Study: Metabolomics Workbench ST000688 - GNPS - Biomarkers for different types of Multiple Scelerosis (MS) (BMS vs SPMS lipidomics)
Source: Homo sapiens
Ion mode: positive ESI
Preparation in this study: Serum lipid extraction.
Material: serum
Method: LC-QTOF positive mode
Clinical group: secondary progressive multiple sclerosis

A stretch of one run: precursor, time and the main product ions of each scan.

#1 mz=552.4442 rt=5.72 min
552.438:100 534.424:15 509.396:12 535.465:4 535.502:3 62.061:2 380.419:2 411.418:2 428.978:2 550.657:1 85.030:1

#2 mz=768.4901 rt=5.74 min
768.495:100 709.421:23 184.073:9 162.955:2 585.432:1 569.454:1 547.474:1 766.030:1 752.521:1

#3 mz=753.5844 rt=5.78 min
694.449:100 570.457:73 184.073:26 548.475:19 146.981:14 569.453:12 693.446:8 751.098:5

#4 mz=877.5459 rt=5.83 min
877.557:100 694.492:12 184.075:9 818.472:7 874.758:5 818.489:5 604.523:5 817.500:4 778.532:4 693.472:4 577.510:3 874.706:1

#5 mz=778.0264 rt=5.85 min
719.463:100 595.469:79 573.487:24 184.073:12 146.980:9 776.043:3 726.553:3 725.558:2

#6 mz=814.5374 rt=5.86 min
814.536:100 756.555:44 184.073:14 627.535:10 755.462:9 631.471:9 628.544:2 341.305:2 811.908:2 673.517:1 703.550:1 811.960:1

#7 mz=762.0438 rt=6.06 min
762.045:100 184.073:35 703.476:11 579.483:7 621.480:5 500.316:5 756.553:5 502.331:5 573.486:4 599.505:3 732.512:3 478.330:3 725.553:3 475.801:3 125.001:3 633.926:3 621.929:3 472.253:2

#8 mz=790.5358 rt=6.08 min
790.541:100 607.470:14 731.461:12 184.073:9 369.352:6 649.512:3 605.547:1 404.388:1 751.567:1 585.489:1 787.982:1 693.510:1 752.575:1 146.982:1 731.519:1 778.551:1 185.075:1 732.551:1

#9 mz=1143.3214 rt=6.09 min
752.576:100 751.570:98 778.531:53 753.581:52 184.073:48 725.562:45 806.557:26 805.549:26 726.560:26 692.504:24 804.566:22 779.538:21 766.526:21 832.591:17 802.532:14 728.507:12 804.538:12 780.547:11

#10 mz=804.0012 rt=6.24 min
745.478:100 621.486:95 184.074:11 599.503:8 146.982:5 783.571:3 801.952:3 489.238:2 782.573:2 313.273:2

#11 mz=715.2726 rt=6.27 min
184.072:100 574.487:33 155.008:7

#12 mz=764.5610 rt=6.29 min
623.504:100 579.535:23 184.073:8

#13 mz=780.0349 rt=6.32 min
721.477:100 597.485:78 575.504:21 184.073:16 146.981:12 759.574:6 760.573:3 758.567:3 778.032:3 465.237:3 780.047:2

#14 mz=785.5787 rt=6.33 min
785.579:100 184.073:27 185.076:10 186.077:7 783.051:1 187.080:1 124.999:1

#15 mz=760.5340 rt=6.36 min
184.073:100 185.075:56 186.077:34 758.129:10 125.000:7 86.097:3

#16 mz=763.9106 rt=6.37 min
623.504:100 579.534:90 184.073:75 186.077:39 185.075:37 187.081:10 760.571:7 575.503:6 125.000:4 188.082:4 601.562:3 705.503:2 581.510:2

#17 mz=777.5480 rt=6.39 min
777.543:100 502.330:14 478.330:12 575.504:5 649.424:5 649.924:2 737.442:2 184.073:2 503.334:2 637.427:2 664.265:1 605.548:1 490.297:1 772.516:1 479.334:1 576.506:1 637.926:1 478.260:1

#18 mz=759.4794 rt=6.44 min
184.074:100 185.076:41 757.130:12 125.001:8 86.099:4 184.958:3 497.344:3 496.340:2

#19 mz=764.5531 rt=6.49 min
764.551:100 579.535:81 623.504:14 184.073:12 575.504:5 581.507:2 705.500:2 340.290:2

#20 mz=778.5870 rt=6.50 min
778.577:100 184.073:23 637.520:19 579.534:8 758.569:1 719.484:1 502.325:1

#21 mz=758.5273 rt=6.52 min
184.073:100 756.130:9 125.000:7 496.340:4 86.097:3

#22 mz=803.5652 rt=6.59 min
803.559:100 528.344:11 478.328:10 601.520:5 675.434:4 184.072:4 502.326:3 479.331:3 675.939:3 763.457:2 529.347:2 800.980:2 503.302:2 690.285:1 662.430:1 801.491:1 504.340:1 602.523:1

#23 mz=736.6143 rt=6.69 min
184.073:100 185.076:34 186.077:15 734.216:3 124.999:2

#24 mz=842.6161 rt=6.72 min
184.072:100 784.586:56 818.606:7 783.517:7 657.573:3 586.323:3 550.331:3 504.348:3

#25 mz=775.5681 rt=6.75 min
386.277:100 184.073:98 385.274:93 198.089:58 390.277:55 391.281:44 185.076:31 634.523:26 186.078:22 199.093:11 292.300:7 757.530:6 768.593:6 760.584:6 187.079:6 293.305:4

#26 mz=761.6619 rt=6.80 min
184.073:100 185.075:31 759.139:12 125.000:8 184.957:8 86.098:4 497.343:3

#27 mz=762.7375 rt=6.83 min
184.072:100 185.075:55 186.077:31 760.137:8 124.999:6 86.097:2

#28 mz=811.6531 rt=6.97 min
184.073:100 185.075:39 808.989:11 125.000:7 86.098:3 525.373:2

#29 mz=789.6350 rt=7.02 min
184.073:100 185.076:49 186.078:36 187.080:5 787.069:5 125.000:3

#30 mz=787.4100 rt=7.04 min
184.073:100 185.075:35 785.069:14 125.000:7 184.957:4 86.098:3 525.373:3

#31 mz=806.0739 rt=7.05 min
806.074:100 184.073:38 502.327:10 506.360:7 503.330:5 507.362:4 663.941:4 604.535:3 603.534:3 623.501:3 663.438:2 747.499:2 803.981:1 665.955:1 664.441:1

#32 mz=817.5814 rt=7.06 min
817.580:100 758.516:11 506.359:4 526.328:3 502.331:3 675.437:3 184.073:2 603.529:2 634.548:2 757.510:2 675.935:2 507.363:1 634.522:1 814.927:1 627.533:1 789.463:1 628.551:1 815.416:1

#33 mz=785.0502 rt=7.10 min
184.073:100 185.076:13

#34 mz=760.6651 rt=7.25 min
184.073:100 185.076:22 742.631:5 125.000:4 758.187:3

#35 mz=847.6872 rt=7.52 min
789.622:100 184.073:64 788.602:26 776.616:18 185.076:9 86.097:8 664.598:6 810.595:4 198.089:3

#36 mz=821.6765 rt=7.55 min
762.576:100 638.584:58 184.073:13 819.002:3

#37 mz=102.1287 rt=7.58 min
102.129:100 60.047:60 60.084:32 58.067:10 74.098:5 57.073:3 72.083:2

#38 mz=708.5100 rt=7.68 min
708.509:100 663.454:60 607.393:42 551.327:22 495.264:18 685.434:10 439.202:4 575.499:4 663.415:3 478.321:2 648.522:2 642.513:2 673.541:1

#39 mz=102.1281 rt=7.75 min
102.129:100 60.047:53 60.083:37 58.068:8 74.098:5 57.073:2 72.083:2 59.900:1

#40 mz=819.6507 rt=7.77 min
819.654:100 760.621:23 184.073:14 636.632:12 790.116:8 790.617:6 586.592:5 760.531:4 612.610:4 761.587:4 604.604:3 630.622:3 817.041:2 606.622:2 760.557:2 766.547:2 613.613:1 605.611:1

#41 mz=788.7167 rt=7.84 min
184.073:100 185.076:30 770.664:8 786.133:4 125.000:4

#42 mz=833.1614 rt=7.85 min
833.161:100 626.583:6 803.623:5 750.583:4 774.582:4 630.620:4 631.623:3 804.125:3 613.613:3 650.585:2 612.604:2 809.655:2 793.561:1 792.563:1 774.510:1 650.519:1 830.464:1 518.353:1

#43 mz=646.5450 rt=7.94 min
646.550:100 628.532:13 283.260:10 628.600:10 316.268:9 262.254:7 264.268:6 314.287:6 389.317:5 269.253:5 554.495:4 113.058:4 536.488:3 297.255:3 340.289:3 315.268:2 628.560:2 340.297:2

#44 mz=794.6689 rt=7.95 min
794.678:100 184.072:23 735.534:11 735.603:8 611.618:5 264.271:4 614.617:3 632.620:3 265.272:2 389.304:2 653.610:2 735.485:2 792.017:2 734.605:2 589.565:2 146.980:1 185.078:1 307.295:1

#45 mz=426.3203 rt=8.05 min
426.319:100 162.946:21 417.315:21 262.255:10 417.818:8 264.270:7 222.019:4 240.033:3 86.096:2 180.957:2 399.160:2 396.789:2 240.052:1 184.072:1 118.919:1 240.024:1 81.072:1 55.056:1

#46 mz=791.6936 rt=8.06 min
791.688:100 184.073:79 185.076:17 339.291:13 186.077:5 603.539:4 732.499:4 650.645:2 494.400:2

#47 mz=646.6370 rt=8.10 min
628.603:100 262.253:39 264.268:12 610.595:10 280.263:6 598.592:3 250.253:3

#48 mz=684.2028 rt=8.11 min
684.203:100 429.090:26 668.592:20 341.019:18 355.069:16 359.030:5 221.084:5 295.103:5 207.032:4 266.999:3 299.070:3 666.649:3 281.049:3 400.982:3 445.125:2 489.053:2 147.064:2 401.002:2

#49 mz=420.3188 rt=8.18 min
420.318:100 411.313:37 411.817:18 162.944:16 325.040:13 264.269:11 313.008:6 180.958:4 405.306:4 184.071:2 256.972:2 240.028:2 86.097:2 364.173:2 322.341:2 71.088:2 57.074:1 118.920:1

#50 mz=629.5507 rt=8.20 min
629.550:100 263.255:12 262.252:10 611.595:9 264.267:7 265.272:5 594.551:3 411.343:3 412.345:2 281.265:2 599.592:2 440.382:2 280.265:2 573.516:1 439.375:1 250.253:1 251.255:1 109.101:1

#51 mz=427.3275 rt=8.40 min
427.328:100 418.322:24 162.945:21 185.117:16 264.269:14 418.823:9 136.928:4 184.073:4 424.359:4 222.019:4 315.251:3 344.988:3 180.956:3 86.096:3 295.204:3 240.030:2 397.796:2 406.332:2

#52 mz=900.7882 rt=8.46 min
900.791:100 841.610:88 717.617:19 829.718:7 86.097:7 695.634:6 184.073:5 198.089:4

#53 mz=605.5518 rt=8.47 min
264.268:100 265.272:85 587.596:33 282.279:15 283.282:12 252.268:10 575.594:9 236.236:8 253.271:6 237.240:6 250.253:4 251.256:3 341.361:3 603.660:3 340.358:2

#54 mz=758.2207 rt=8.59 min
758.222:100 184.073:38 281.051:14 503.107:13 429.088:10 341.018:7 415.037:6 355.070:6 299.061:5 221.084:3 359.028:2 671.613:1 147.065:1 326.965:1 295.103:1 207.031:1 149.044:1

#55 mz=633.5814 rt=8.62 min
615.625:100 633.588:85 266.284:46 267.288:37 264.260:10 285.298:8 284.295:8 263.254:7 367.379:7 631.618:6 262.254:3 613.645:3 281.266:3 265.267:3 282.275:2

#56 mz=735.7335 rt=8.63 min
735.733:100 684.629:76 184.073:33 88.113:25 630.620:22 630.637:17 618.621:14 718.559:7 648.633:4 278.281:4 74.100:2

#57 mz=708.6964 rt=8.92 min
708.698:100 59.062:14 575.504:6 411.345:6 435.348:5 656.654:4 409.332:4 632.636:3 491.411:2 603.538:2 521.455:2 463.378:1 519.439:1 437.361:1 465.393:1 706.411:1 493.425:1 264.269:1

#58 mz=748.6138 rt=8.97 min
748.613:100 432.351:11 184.073:6 450.361:5 647.550:3 629.535:3 698.649:2 671.392:2 308.298:2 731.608:1 688.624:1 731.645:1 492.372:1 689.591:1 461.287:1 607.567:1 369.343:1 731.516:1

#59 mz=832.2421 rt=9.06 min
832.240:100 773.505:40 649.516:39 184.072:28 355.070:27 281.050:10 772.607:7 185.074:5 415.034:4 341.017:4 503.109:4 627.539:4 221.083:4 429.085:4 520.449:2 299.059:2

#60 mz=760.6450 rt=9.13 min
184.073:100 760.642:73 439.377:13 601.519:11 543.438:8 573.487:6 463.379:6 461.359:4 743.617:4 465.391:3 515.407:3 185.077:3 467.408:3 519.438:3 549.490:3 545.455:3 575.505:2

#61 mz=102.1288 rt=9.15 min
102.129:100 60.047:43 60.084:41 58.067:22 74.098:11 72.082:4 57.072:1 59.898:1

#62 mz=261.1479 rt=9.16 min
98.975:100 160.003:50 141.007:46 160.035:42 159.033:37 99.980:35 201.061:30 158.995:26 140.002:24 243.212:22 242.970:22 200.924:20 203.076:16 141.040:15 116.990:12 178.047:11 201.114:8 79.052:7

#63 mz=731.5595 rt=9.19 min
731.559:100 184.072:20 647.545:5 713.668:2 629.545:2 549.493:2 713.637:1 695.672:1 437.360:1 555.509:1 643.593:1 439.375:1 714.643:1 713.599:1 395.265:1 671.599:1 74.096:1 362.274:1

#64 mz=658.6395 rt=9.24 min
640.630:100 658.647:24 360.352:20

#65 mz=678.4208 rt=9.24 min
643.639:100 660.664:29 292.300:9 642.640:8 362.359:7 361.356:6 641.633:4 363.362:4 278.285:3 360.352:3 264.269:2 661.649:2

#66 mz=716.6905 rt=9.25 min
716.690:100 699.594:40 59.063:30 643.636:15 609.263:5 575.491:4 363.360:4 361.356:4 278.280:3 714.282:2 698.685:2 490.395:2

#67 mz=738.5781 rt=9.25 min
738.578:100 680.621:42 521.447:18 440.384:11 441.384:11 520.442:9 439.376:8 577.509:8 80.949:6 464.381:6 465.385:5 576.507:4 523.458:4 522.464:3 548.476:3 438.364:3 493.416:3 549.477:2

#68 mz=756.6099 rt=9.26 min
756.607:100 696.586:38 337.242:19 355.252:8 184.073:2 397.293:2 714.601:2 416.312:1 373.265:1

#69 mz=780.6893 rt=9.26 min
721.479:100 597.485:99 640.628:33 679.616:30 577.520:29 184.073:27 575.500:22 264.269:15 146.981:15 745.627:13 502.499:8 551.505:8 762.553:7 680.616:6 681.629:6 778.045:6 521.455:6 523.475:6

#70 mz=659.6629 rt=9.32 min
641.631:100 291.193:10 361.355:10 360.352:8 657.530:4

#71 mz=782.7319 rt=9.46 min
184.073:100 782.742:82 723.493:27 599.502:15 523.474:14 502.496:12 264.268:12 551.501:9 88.112:8 723.550:6 577.518:6 780.043:4 495.440:4 765.662:4 780.113:3 502.397:3

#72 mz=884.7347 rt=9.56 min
884.740:100 575.504:36 573.487:17 867.708:15 625.518:6 869.723:4 184.072:3 611.470:2 549.485:2 587.469:2 601.521:1 849.692:1 869.671:1 599.503:1 313.274:1 577.527:1 563.466:1 849.719:1

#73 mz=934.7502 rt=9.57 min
934.757:100 623.501:16 625.521:6 917.722:5 184.072:5 88.113:4 917.774:3 615.496:2 613.490:2 621.493:2 898.758:2 339.288:2 881.576:2 874.710:1 649.522:1 605.551:1 770.629:1 883.784:1

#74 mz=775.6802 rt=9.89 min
775.680:100 519.441:13 575.505:13 495.440:11 757.665:10 521.454:9 184.073:5 493.424:4 547.467:4 549.490:3 577.512:3 313.272:2 445.405:2 547.483:2 257.215:2 263.235:2 523.467:1 95.086:1
